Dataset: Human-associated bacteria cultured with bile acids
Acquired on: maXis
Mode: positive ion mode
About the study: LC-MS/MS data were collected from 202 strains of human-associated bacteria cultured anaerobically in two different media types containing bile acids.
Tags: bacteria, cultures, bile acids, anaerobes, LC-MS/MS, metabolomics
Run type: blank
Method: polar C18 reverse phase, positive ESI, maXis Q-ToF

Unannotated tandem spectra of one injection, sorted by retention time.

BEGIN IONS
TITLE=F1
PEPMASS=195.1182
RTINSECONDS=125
107.0489 41
111.0375 10
134.9380 10
135.0436 100
136.9224 10
137.0544 11
138.9463 11
152.9312 10
156.9699 10
186.9345 20
END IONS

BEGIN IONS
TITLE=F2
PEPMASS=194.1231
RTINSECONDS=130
79.9455 6
84.9570 7
107.0484 64
123.0941 12
124.1131 7
134.9989 11
135.0424 100
136.0452 20
154.0679 10
182.9550 7
END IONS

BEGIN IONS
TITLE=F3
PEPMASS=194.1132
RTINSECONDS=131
83.9386 5
106.8949 5
107.0491 55
107.9281 6
108.9597 5
108.9811 7
135.0442 100
136.0478 22
172.9656 6
177.0596 6
END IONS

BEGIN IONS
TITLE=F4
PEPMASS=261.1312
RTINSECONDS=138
114.0908 12
155.9738 11
157.0152 9
165.1422 12
178.9286 10
186.9220 13
191.0483 12
213.9234 11
220.0594 9
261.1331 100
END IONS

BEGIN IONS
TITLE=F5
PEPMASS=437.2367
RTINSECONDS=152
112.0915 9
129.1024 9
141.0717 10
211.0207 6
242.9483 9
259.0788 7
268.1145 7
314.8830 7
332.2146 8
437.2380 100
END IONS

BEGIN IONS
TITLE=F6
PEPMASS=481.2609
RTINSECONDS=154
115.9194 8
127.0904 8
150.0894 10
186.9232 8
190.0022 9
201.1064 8
266.0908 10
309.1270 12
357.1919 8
481.2613 100
END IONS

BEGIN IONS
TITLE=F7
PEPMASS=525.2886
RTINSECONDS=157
85.0297 11
151.0258 8
166.9392 9
209.0107 9
268.8746 9
320.9388 10
412.9157 11
457.7873 11
458.1342 11
525.2880 100
END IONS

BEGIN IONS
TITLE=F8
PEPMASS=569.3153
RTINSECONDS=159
137.1345 8
170.8584 9
194.0434 8
234.9468 7
293.0966 9
298.1316 8
343.1626 11
421.0871 8
475.0013 9
569.3144 100
END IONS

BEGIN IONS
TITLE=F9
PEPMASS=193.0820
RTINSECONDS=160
81.0314 6
84.9606 11
107.0491 32
108.0521 20
135.0442 100
136.0476 10
150.9360 6
155.0605 7
159.0294 7
165.0774 6
END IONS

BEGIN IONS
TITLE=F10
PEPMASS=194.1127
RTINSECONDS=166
107.0487 57
132.0772 10
134.0954 11
134.8799 13
135.0426 100
136.0484 9
152.9290 10
162.1050 11
167.0544 10
170.9109 11
END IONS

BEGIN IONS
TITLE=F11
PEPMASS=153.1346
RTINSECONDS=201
90.9445 38
91.0517 35
98.0856 100
104.0510 37
107.0633 38
109.0643 39
118.9246 42
118.9678 39
119.0360 34
137.1032 38
END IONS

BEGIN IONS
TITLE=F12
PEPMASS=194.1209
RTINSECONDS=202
79.0427 4
84.9611 6
107.0486 38
108.0532 14
135.0439 100
136.0448 4
137.9705 5
142.0154 6
192.1705 4
194.1173 5
END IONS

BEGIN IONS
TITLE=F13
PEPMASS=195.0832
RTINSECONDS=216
99.9839 7
107.0476 54
108.0534 15
110.0798 7
135.0448 100
135.0805 7
143.0532 8
154.9364 13
168.9217 6
170.9365 6
END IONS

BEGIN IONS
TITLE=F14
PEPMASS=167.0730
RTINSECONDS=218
84.9592 100
95.0486 11
103.0536 16
120.0818 39
121.0435 12
125.9830 10
128.9875 13
151.9756 12
153.9538 11
161.0234 10
END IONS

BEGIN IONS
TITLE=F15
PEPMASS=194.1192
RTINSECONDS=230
98.0486 8
102.9704 9
107.0488 47
108.0507 8
135.0438 100
136.0594 10
145.0255 9
151.0229 8
152.0655 8
164.9211 8
END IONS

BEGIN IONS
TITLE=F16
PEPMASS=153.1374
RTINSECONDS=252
82.0650 5
92.9029 9
95.0694 10
96.0835 16
98.0848 16
108.0827 13
123.0892 10
125.1040 9
128.0170 11
153.1385 100
END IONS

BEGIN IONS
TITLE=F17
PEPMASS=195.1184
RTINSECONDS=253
84.9595 10
94.0364 11
103.9548 11
107.0483 48
125.0692 10
135.0421 100
136.0481 18
166.9547 10
168.0694 9
170.9630 13
END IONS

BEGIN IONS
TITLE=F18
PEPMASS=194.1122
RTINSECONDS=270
99.9868 5
107.0499 26
108.9600 5
119.0842 6
135.0455 100
136.0540 6
149.0454 5
150.9792 4
151.1010 4
157.0173 6
END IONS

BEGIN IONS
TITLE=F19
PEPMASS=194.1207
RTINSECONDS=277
81.0324 7
81.0739 10
107.0496 45
108.0535 7
119.0448 13
135.0434 100
136.9662 8
146.0491 9
151.9344 7
161.0818 8
END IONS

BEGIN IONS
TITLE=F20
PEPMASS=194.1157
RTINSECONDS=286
76.9263 4
97.0752 6
107.0481 41
108.0510 6
134.0708 4
135.0438 100
136.0478 4
149.0448 6
166.9080 4
194.1143 12
END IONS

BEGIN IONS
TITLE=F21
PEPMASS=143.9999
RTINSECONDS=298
78.9973 9
82.9419 6
82.9850 6
83.9296 7
84.9599 100
91.0544 13
99.0023 9
100.9979 7
102.9437 6
122.0183 15
END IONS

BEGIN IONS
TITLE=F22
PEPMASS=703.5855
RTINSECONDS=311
128.9551 12
132.9855 6
184.0738 100
200.9537 8
226.9496 7
261.1190 7
292.9104 10
441.2405 9
643.9998 9
693.7836 7
END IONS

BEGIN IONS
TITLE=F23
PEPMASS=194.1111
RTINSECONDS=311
107.0482 95
124.1136 9
132.8875 10
133.9765 10
134.9779 5
135.0449 100
135.0884 8
136.0464 11
162.9223 12
END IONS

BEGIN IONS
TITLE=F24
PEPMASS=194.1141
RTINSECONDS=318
97.0435 3
107.0500 60
108.0514 9
109.0497 4
135.0448 100
136.0477 15
138.0964 6
141.0293 3
147.0571 6
188.9720 6
END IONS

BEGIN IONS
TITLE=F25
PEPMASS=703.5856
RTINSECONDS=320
128.9536 12
184.0744 100
185.0708 10
200.9567 6
226.9462 11
326.1737 7
362.9529 6
570.9843 7
644.0149 7
685.9789 6
END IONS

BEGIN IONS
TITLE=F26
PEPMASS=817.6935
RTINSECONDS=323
135.0052 9
184.0730 100
185.0851 12
278.8861 12
294.8857 12
408.2592 8
434.7602 9
635.8544 10
657.3160 9
715.0525 9
END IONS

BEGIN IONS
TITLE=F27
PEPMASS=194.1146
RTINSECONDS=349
79.0511 7
102.0728 11
106.9454 7
107.0465 34
109.0505 10
113.9413 10
135.0442 100
136.9299 8
150.0906 13
194.1141 14
END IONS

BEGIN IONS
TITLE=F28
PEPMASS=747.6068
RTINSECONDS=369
90.9764 10
184.0720 100
200.9539 11
226.9517 11
336.9279 7
399.0609 7
405.1721 7
558.0011 7
603.5463 16
658.3041 7
END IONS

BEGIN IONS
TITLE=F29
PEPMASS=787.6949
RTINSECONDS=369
128.9570 26
184.0749 100
185.0783 19
238.9346 12
311.9299 9
352.8190 9
476.8874 9
605.5715 10
715.2615 12
725.5571 12
END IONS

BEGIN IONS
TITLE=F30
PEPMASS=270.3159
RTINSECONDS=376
116.9899 7
183.0515 6
186.2197 21
189.1095 5
209.9320 5
213.0601 4
218.8627 6
230.8739 6
255.1076 5
270.3125 100
END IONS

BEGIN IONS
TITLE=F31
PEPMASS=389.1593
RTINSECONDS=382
91.0538 18
92.0584 10
184.8879 22
211.0241 19
229.0339 25
247.0446 100
248.0468 19
287.0569 22
305.0615 24
323.0797 38
END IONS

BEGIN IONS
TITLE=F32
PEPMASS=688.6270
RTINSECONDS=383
90.9743 9
181.0811 7
184.0735 11
226.9496 12
226.9928 10
255.0597 7
370.8929 6
446.9164 7
509.3237 10
688.6258 100
END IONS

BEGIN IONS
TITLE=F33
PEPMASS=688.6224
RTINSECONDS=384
83.0835 9
137.0565 8
178.0948 9
226.9510 22
280.9145 8
282.8748 10
302.8557 9
492.7655 12
550.5260 9
688.6212 100
END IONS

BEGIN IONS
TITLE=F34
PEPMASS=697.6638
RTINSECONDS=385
184.0715 100
200.9546 8
226.9510 21
360.3200 74
361.2354 16
361.3244 18
438.2052 10
548.3191 10
565.3568 9
694.7861 8
END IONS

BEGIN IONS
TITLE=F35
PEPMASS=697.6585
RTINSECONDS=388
86.0919 6
184.0731 100
184.1454 6
226.9500 23
336.9326 7
360.2435 9
360.3214 94
361.3289 15
362.3450 6
679.2830 6
END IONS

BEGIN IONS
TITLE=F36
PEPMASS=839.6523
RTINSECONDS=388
86.0954 27
184.0736 61
204.0809 17
654.6164 18
655.6158 30
656.5934 27
657.6019 35
780.5877 100
781.5950 28
839.6553 41
END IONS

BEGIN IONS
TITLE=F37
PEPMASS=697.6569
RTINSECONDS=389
86.0955 4
184.0725 80
218.9187 7
226.9505 14
242.0403 4
315.1900 4
360.3243 100
361.3197 11
362.3288 6
365.1333 7
END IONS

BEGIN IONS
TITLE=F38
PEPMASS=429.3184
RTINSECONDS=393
90.9760 32
158.8304 5
158.9619 21
201.0386 6
226.9502 17
324.3149 5
347.3169 5
371.2805 6
427.3083 6
429.3175 100
END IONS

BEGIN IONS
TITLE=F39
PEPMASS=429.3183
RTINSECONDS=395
85.1030 3
90.9773 14
158.9675 4
195.0374 2
197.0516 2
226.9501 6
278.9442 2
367.1203 2
427.3088 3
429.3170 100
END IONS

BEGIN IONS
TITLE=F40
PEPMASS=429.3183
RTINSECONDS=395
90.9767 18
149.1312 4
158.9620 9
164.1005 2
184.8908 2
212.1945 2
292.2948 2
327.1325 2
427.3042 2
429.3207 100
END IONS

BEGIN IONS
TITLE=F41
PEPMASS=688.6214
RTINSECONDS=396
90.9789 3
115.0767 3
184.0745 4
226.9500 7
282.2726 6
351.1897 3
374.8859 3
551.5051 5
618.0653 3
688.6238 100
END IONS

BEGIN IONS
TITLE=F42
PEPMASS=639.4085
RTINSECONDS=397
90.9801 11
100.1231 7
128.9547 10
158.9654 11
259.1293 7
298.9055 9
337.9261 9
385.1599 10
636.4547 7
639.4102 100
END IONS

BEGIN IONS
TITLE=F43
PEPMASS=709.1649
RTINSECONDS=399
86.0963 5
104.1087 3
184.0730 100
185.0767 14
186.0728 5
707.1635 18
707.4849 6
709.1721 13
END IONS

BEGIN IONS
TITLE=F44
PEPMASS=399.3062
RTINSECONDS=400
184.0749 13
206.1968 3
265.2682 5
311.2905 6
320.0502 4
397.3951 4
399.3081 100
END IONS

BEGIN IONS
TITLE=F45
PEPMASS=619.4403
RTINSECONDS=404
125.9890 14
248.9945 6
264.2659 11
274.9390 6
415.9724 6
455.9987 9
475.9826 5
477.9877 21
540.0106 31
619.4378 100
END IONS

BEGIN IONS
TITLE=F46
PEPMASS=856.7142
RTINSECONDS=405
292.3015 100
384.3819 23
658.6553 61
670.6094 87
671.6148 31
676.6576 27
794.6000 53
795.6017 27
853.6815 46
854.6809 28
END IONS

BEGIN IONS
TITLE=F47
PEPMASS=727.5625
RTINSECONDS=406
146.9809 37
184.0735 100
264.2673 10
542.4914 85
543.4894 29
544.5039 29
666.4877 82
667.4875 20
668.4984 28
725.5703 13
END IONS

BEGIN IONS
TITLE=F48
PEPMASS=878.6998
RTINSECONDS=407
134.0250 4
184.0752 8
200.9529 8
336.9263 6
556.4969 4
725.5527 6
750.5759 5
811.6573 4
875.4133 4
878.7075 100
END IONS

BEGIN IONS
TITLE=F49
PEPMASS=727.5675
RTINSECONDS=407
146.9814 20
184.0726 86
542.4891 100
543.4911 26
544.5076 20
666.4856 50
667.4853 25
668.5012 31
725.5554 27
727.5701 13
END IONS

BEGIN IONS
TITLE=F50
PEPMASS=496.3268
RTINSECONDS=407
83.0572 8
90.9757 19
158.9620 33
200.9537 10
226.9503 100
295.1729 8
427.3015 8
473.2400 10
494.2238 18
496.3281 18
END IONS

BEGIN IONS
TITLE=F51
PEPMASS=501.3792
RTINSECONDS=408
83.0595 9
90.9760 51
98.9885 8
155.0096 11
158.9643 21
184.8887 48
226.9529 30
252.8751 14
499.3552 8
501.3734 100
END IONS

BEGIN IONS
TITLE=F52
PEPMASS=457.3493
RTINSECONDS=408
90.9775 6
171.0833 6
184.0722 6
242.0701 6
249.1250 6
321.2016 6
363.2746 8
424.2406 6
455.2483 6
457.3502 100
END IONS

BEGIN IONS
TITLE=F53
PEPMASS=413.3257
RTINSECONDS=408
80.9472 7
158.9635 9
184.0820 10
216.9214 8
247.1737 6
338.1608 6
371.1599 8
392.7437 7
396.2011 8
413.3221 100
END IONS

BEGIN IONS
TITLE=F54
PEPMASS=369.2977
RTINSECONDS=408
80.9486 8
119.0175 9
179.0682 7
184.8884 22
267.0014 13
301.0136 7
303.1883 8
308.1473 8
325.3698 8
369.3003 100
END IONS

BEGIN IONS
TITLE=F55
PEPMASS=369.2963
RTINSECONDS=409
107.0890 8
128.9559 6
145.0645 6
184.8871 19
203.1205 5
224.0238 8
267.0022 14
268.9757 7
285.0180 16
369.2983 100
END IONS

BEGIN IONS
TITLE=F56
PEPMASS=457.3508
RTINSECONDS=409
83.0595 5
107.9682 4
128.9548 5
252.8748 10
253.8763 5
269.1324 5
387.2558 6
389.2079 5
455.3360 14
457.3503 100
END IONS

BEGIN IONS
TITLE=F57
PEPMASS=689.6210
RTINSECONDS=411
80.9483 10
168.0579 4
184.0747 4
213.0538 4
226.9518 8
227.9585 6
239.2360 10
537.1844 4
551.5012 19
689.6253 100
END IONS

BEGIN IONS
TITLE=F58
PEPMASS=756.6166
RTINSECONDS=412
146.9803 9
184.0721 100
185.0789 9
216.9239 5
572.4960 5
688.6255 50
689.6212 23
690.6259 12
694.5148 7
695.5136 7
END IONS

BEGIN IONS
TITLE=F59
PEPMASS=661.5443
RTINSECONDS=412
80.0496 5
252.2693 27
264.2684 100
282.2815 8
366.3872 6
383.3162 9
433.3299 4
648.6362 5
658.6036 11
659.3501 4
END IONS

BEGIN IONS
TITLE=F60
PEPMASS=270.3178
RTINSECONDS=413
103.1360 6
121.1058 6
152.1043 5
185.0077 3
186.2204 41
187.0653 3
231.1418 3
254.2420 5
270.3161 100
END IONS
